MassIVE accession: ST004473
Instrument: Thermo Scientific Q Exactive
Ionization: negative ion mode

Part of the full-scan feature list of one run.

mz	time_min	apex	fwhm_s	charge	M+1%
118.092	13.04	3.2e5	14	-	-
209.009	13.04	2.1e5	8	-	-
143.915	13.04	2.1e5	34	-	-
129.019	13.07	1.5e6	10	1	5
189.040	13.07	1.0e6	11	1	8
85.029	13.07	5.4e5	11	-	-
111.009	13.07	4.6e5	10	-	-
99.926	13.07	3.2e5	27	-	-
144.066	13.07	2.7e5	26	-	-
390.056	13.07	1.9e5	8	-	-
200.054	13.10	6.8e5	23	-	-
135.895	13.10	6.0e5	12	-	-
353.077	13.10	3.9e5	8	-	-
157.014	13.10	3.8e5	10	-	-
272.089	13.10	3.5e5	14	-	-
118.011	13.10	3.2e5	20	-	-
132.900	13.10	2.7e5	12	-	-
137.892	13.10	1.8e5	12	-	-
613.140	13.12	1.1e6	8	1	22
158.939	13.12	3.8e5	18	-	-
571.068	13.12	3.3e5	10	-	-
247.093	13.12	3.0e5	8	-	-
145.006	13.12	2.8e5	12	-	-
163.025	13.12	2.3e5	40	-	-
566.123	13.12	2.2e5	10	-	-
587.030	13.15	4.7e5	10	-	-
432.558	13.15	4.7e5	8	2	34
115.921	13.15	4.0e5	20	-	-
145.116	13.15	3.1e5	8	-	-
291.084	13.15	2.7e5	7	-	-
189.052	13.15	2.7e5	10	-	-
299.025	13.15	1.9e5	14	-	-
146.059	13.15	1.9e5	12	-	-
329.031	13.18	1.1e6	7	-	-
127.051	13.18	1.0e6	13	1	8
227.065	13.18	7.0e5	13	1	8
252.486	13.18	4.6e5	8	-	-
505.979	13.18	3.7e5	8	-	-
167.044	13.18	3.1e5	13	-	-
208.058	13.18	2.3e5	13	-	-
447.091	13.18	2.2e5	8	-	-
164.011	13.18	1.8e5	8	-	-
354.061	13.21	1.4e6	8	1	12
248.072	13.21	2.5e5	20	-	-
195.906	13.21	2.3e5	22	-	-
140.964	13.21	2.3e5	33	-	-
156.028	13.21	2.2e5	12	-	-
101.024	13.24	6.0e5	201	-	-
610.113	13.24	2.3e5	12	-	-
343.091	13.24	2.2e5	7	-	-
378.098	13.24	1.9e5	8	-	-
146.966	13.26	9.9e5	10	-	-
236.953	13.26	4.0e5	22	-	-
103.040	13.26	3.1e5	281	-	-
141.071	13.26	2.3e5	29	-	-
235.954	13.29	4.2e5	15	-	-
371.539	13.29	4.1e5	10	2	24
278.001	13.29	2.7e5	14	-	-
338.067	13.32	1.1e6	8	1	13
171.006	13.32	1.0e6	15	1	5
174.016	13.32	4.4e5	13	-	-
261.062	13.32	2.1e5	26	-	-
300.049	13.32	1.7e5	17	-	-
289.010	13.35	1.1e6	7	-	-
333.060	13.35	8.1e5	8	-	-
323.029	13.35	6.4e5	13	1	9
296.052	13.35	5.8e5	8	-	-
78.959	13.35	3.1e5	13	-	-
313.975	13.35	2.6e5	8	-	-
601.009	13.35	2.5e5	7	-	-
166.975	13.35	2.3e5	15	-	-
540.053	13.38	5.2e5	8	1	18
535.085	13.38	4.6e5	10	2	37
205.035	13.38	4.3e5	19	-	-
110.985	13.38	3.3e5	13	-	-
186.038	13.38	2.8e5	17	-	-
213.952	13.38	1.8e5	7	-	-
318.096	13.40	5.2e5	8	-	-
132.982	13.40	3.2e5	114	-	-
174.088	13.43	1.4e6	14	1	9
131.083	13.43	9.5e5	14	1	6
162.893	13.43	1.9e5	36	-	-
75.009	13.46	9.4e5	146	1	4
187.109	13.46	2.2e5	8	-	-
275.125	13.49	8.4e5	8	1	11
117.929	13.49	2.9e5	44	-	-
445.054	13.49	2.3e5	8	-	-
287.100	13.49	1.8e5	12	-	-
273.002	13.51	1.1e6	12	1	7
742.069	13.51	9.1e5	11	1	26
668.565	13.51	8.3e5	7	1	56
335.025	13.51	8.2e5	8	2	29
689.047	13.51	7.8e5	10	1	28
122.025	13.51	7.8e5	20	-	-
158.939	13.51	7.7e5	8	-	-
639.106	13.51	7.6e5	7	2	45
667.567	13.51	7.2e5	7	-	-
640.104	13.51	4.5e5	7	2	62
344.020	13.51	3.4e5	8	-	-
633.128	13.51	2.4e5	10	1	29
